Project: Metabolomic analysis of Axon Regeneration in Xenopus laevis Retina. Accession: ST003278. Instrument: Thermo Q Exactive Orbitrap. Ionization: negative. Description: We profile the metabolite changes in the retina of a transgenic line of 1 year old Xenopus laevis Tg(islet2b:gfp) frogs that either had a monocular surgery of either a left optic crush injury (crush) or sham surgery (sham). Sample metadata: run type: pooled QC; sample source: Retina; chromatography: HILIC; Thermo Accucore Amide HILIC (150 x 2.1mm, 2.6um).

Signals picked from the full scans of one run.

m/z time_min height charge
261.8132 4.37 1.4e4 -
241.7581 4.37 1.4e4 -
182.9880 4.37 1.3e4 -
181.8385 4.37 1.3e4 -
184.8860 4.37 1.3e4 -
329.1529 4.37 1.1e4 -
140.9852 4.37 1.1e4 -
145.9408 4.37 1.0e4 -
145.0498 4.37 9.7e3 -
128.9982 4.37 9.4e3 -
231.0710 4.37 9.4e3 -
312.9734 4.37 9.0e3 -
262.9762 4.37 8.9e3 -
199.7292 4.37 8.9e3 -
194.9238 4.37 7.6e3 -
284.0811 4.37 7.3e3 -
87.7219 4.37 6.9e3 -
129.0186 4.37 6.7e3 -
259.0014 4.37 6.5e3 -
254.1068 4.37 6.2e3 -
110.3451 4.37 5.3e3 -
148.0066 4.39 5.3e4 -
199.7998 4.39 4.3e4 -
232.1091 4.39 3.9e4 -
128.9586 4.39 3.7e4 -
169.8733 4.39 3.5e4 -
102.9557 4.39 3.3e4 -
260.1407 4.39 3.3e4 1
201.1223 4.39 3.0e4 -
146.9378 4.39 2.5e4 -
217.8653 4.39 1.6e4 -
162.8416 4.39 1.6e4 -
219.0905 4.39 1.6e4 -
297.8695 4.39 1.4e4 -
265.8512 4.39 1.4e4 -
157.8703 4.39 1.4e4 -
124.9904 4.39 1.2e4 -
264.1357 4.39 1.2e4 -
594.3224 4.39 1.2e4 -
162.9021 4.39 1.2e4 -
287.0784 4.39 1.0e4 -
75.0075 4.39 9.0e3 -
528.2865 4.39 4.3e3 -
352.0730 4.41 1.1e4 -
87.7287 4.41 6.9e3 -
87.7267 4.41 6.6e3 -
125.8992 4.46 7.1e4 -
138.8592 4.46 6.2e4 -
125.8981 4.46 4.6e4 -
156.0559 4.46 4.3e4 -
187.8605 4.46 4.2e4 -
184.0741 4.46 2.5e4 -
172.0935 4.46 2.4e4 -
195.8195 4.46 2.2e4 -
160.8379 4.46 2.0e4 -
160.8450 4.46 1.6e4 -
225.7957 4.46 1.1e4 -
87.7274 4.46 1.0e4 -
135.0303 4.46 8.6e3 -
484.2646 4.46 4.5e3 -
68.9945 4.48 4.6e4 -
87.7256 4.48 9.9e3 -
177.8649 4.48 4.9e3 -
277.1308 4.48 4.4e3 -
131.9901 4.50 4.2e3 -
223.8494 4.55 8.0e4 -
189.9312 4.55 7.2e4 -
187.8607 4.55 6.8e4 -
163.8464 4.55 5.6e4 -
161.8493 4.55 5.0e4 -
189.8577 4.55 4.9e4 -
180.9727 4.55 4.3e4 -
203.8442 4.55 4.2e4 -
146.9378 4.55 4.1e4 -
211.8307 4.55 3.2e4 -
156.0560 4.55 3.2e4 -
102.9557 4.55 3.2e4 -
92.9269 4.55 2.8e4 -
176.0423 4.55 2.7e4 -
223.7984 4.55 2.7e4 -
328.1283 4.55 2.6e4 -
128.8771 4.55 2.5e4 -
265.8513 4.55 2.5e4 -
157.8717 4.55 2.4e4 -
443.6789 4.55 2.4e4 -
105.9594 4.55 2.3e4 -
469.7133 4.55 2.1e4 -
413.6505 4.55 2.1e4 -
307.9612 4.55 2.1e4 -
248.9608 4.55 2.0e4 -
184.8861 4.55 1.9e4 -
159.8593 4.55 1.7e4 -
249.9419 4.55 1.6e4 -
415.6475 4.55 1.5e4 -
467.7162 4.55 1.4e4 -
122.8933 4.55 1.1e4 -
173.8676 4.55 1.1e4 -
203.9469 4.55 1.0e4 -
225.8971 4.55 9.8e3 -
178.9038 4.55 8.5e3 -
119.9928 4.55 8.4e3 -
309.1016 4.55 4.5e3 -
339.2003 4.55 4.3e3 -
164.1016 4.58 5.1e3 -
68.9944 4.60 3.2e4 -
125.8981 4.62 6.0e4 -
160.8381 4.62 4.6e4 -
497.7266 4.62 3.8e4 -
144.9909 4.62 3.4e4 -
157.8717 4.62 2.7e4 -
423.2075 4.62 2.3e4 1
162.8417 4.62 2.2e4 -
258.8192 4.62 2.1e4 -
197.8353 4.62 1.5e4 -
197.7779 4.62 1.5e4 -
182.9881 4.62 1.2e4 -
789.5054 4.62 1.2e4 -
418.0813 4.62 1.2e4 -
172.1099 4.62 1.0e4 -
131.0351 4.62 9.3e3 -
87.7245 4.62 8.4e3 -
265.1482 4.62 7.9e3 -
199.7753 4.62 6.6e3 -
129.0183 4.62 6.2e3 -
259.0012 4.62 5.6e3 -
287.1516 4.62 4.4e3 -
125.8993 4.64 7.7e4 -
383.1575 4.64 7.2e4 1
189.9311 4.64 5.5e4 -
187.8605 4.64 5.2e4 -
382.1638 4.64 4.5e4 -
182.8962 4.64 3.8e4 -
499.7236 4.64 3.7e4 -
165.8359 4.64 3.5e4 -
135.9700 4.64 3.2e4 -
189.8576 4.64 3.1e4 -
215.8683 4.64 3.1e4 -
199.8007 4.64 3.1e4 -
232.1091 4.64 2.7e4 -
260.1407 4.64 2.7e4 -
176.0423 4.64 2.4e4 -
127.8963 4.64 2.3e4 -
501.7206 4.64 2.1e4 -
467.7157 4.64 2.0e4 -
391.1893 4.64 2.0e4 -
174.8643 4.64 2.0e4 -
181.8385 4.64 1.8e4 -
256.8220 4.64 1.7e4 -
217.8654 4.64 1.6e4 -
204.9437 4.64 1.5e4 -
298.0967 4.64 1.5e4 -
395.1760 4.64 1.5e4 -
238.8583 4.64 1.4e4 -
445.6758 4.64 1.4e4 -
293.0896 4.64 1.4e4 -
127.8691 4.64 1.4e4 -
218.8171 4.64 1.3e4 -
225.7958 4.64 1.3e4 -
299.8664 4.64 1.3e4 -
220.8142 4.64 1.2e4 -
184.8860 4.64 1.2e4 -
164.8389 4.64 1.2e4 -
188.9327 4.64 1.1e4 -
126.9794 4.64 1.1e4 -
789.5199 4.64 1.0e4 -
87.7239 4.64 9.8e3 -
91.8757 4.64 9.7e3 -
219.0903 4.64 9.6e3 -
503.7176 4.64 9.2e3 -
192.9284 4.64 8.7e3 -
135.9120 4.64 8.5e3 -
87.7189 4.64 5.3e3 -
138.0047 4.64 5.2e3 -
161.8492 4.65 6.9e4 -
179.8414 4.65 6.5e4 -
92.9269 4.65 6.3e4 -
163.8463 4.65 6.2e4 -
102.9557 4.65 5.9e4 -
199.8100 4.65 5.4e4 -
179.9022 4.65 4.9e4 -
169.8733 4.65 4.7e4 -
126.8800 4.65 4.6e4 -
180.9726 4.65 4.5e4 -
157.8623 4.65 4.4e4 -
174.9554 4.65 4.2e4 -
128.9586 4.65 4.2e4 -
265.8513 4.65 3.8e4 -
94.9239 4.65 3.7e4 -
174.0452 4.65 3.6e4 -
171.8703 4.65 3.2e4 -
217.8599 4.65 2.9e4 -
208.8370 4.65 2.9e4 -
386.0750 4.65 2.8e4 -
128.8771 4.65 2.4e4 -
305.9636 4.65 2.4e4 -
307.9610 4.65 2.2e4 -
267.8484 4.65 2.1e4 -
125.8720 4.65 2.1e4 -
159.8593 4.65 2.0e4 -
164.9267 4.65 2.0e4 -
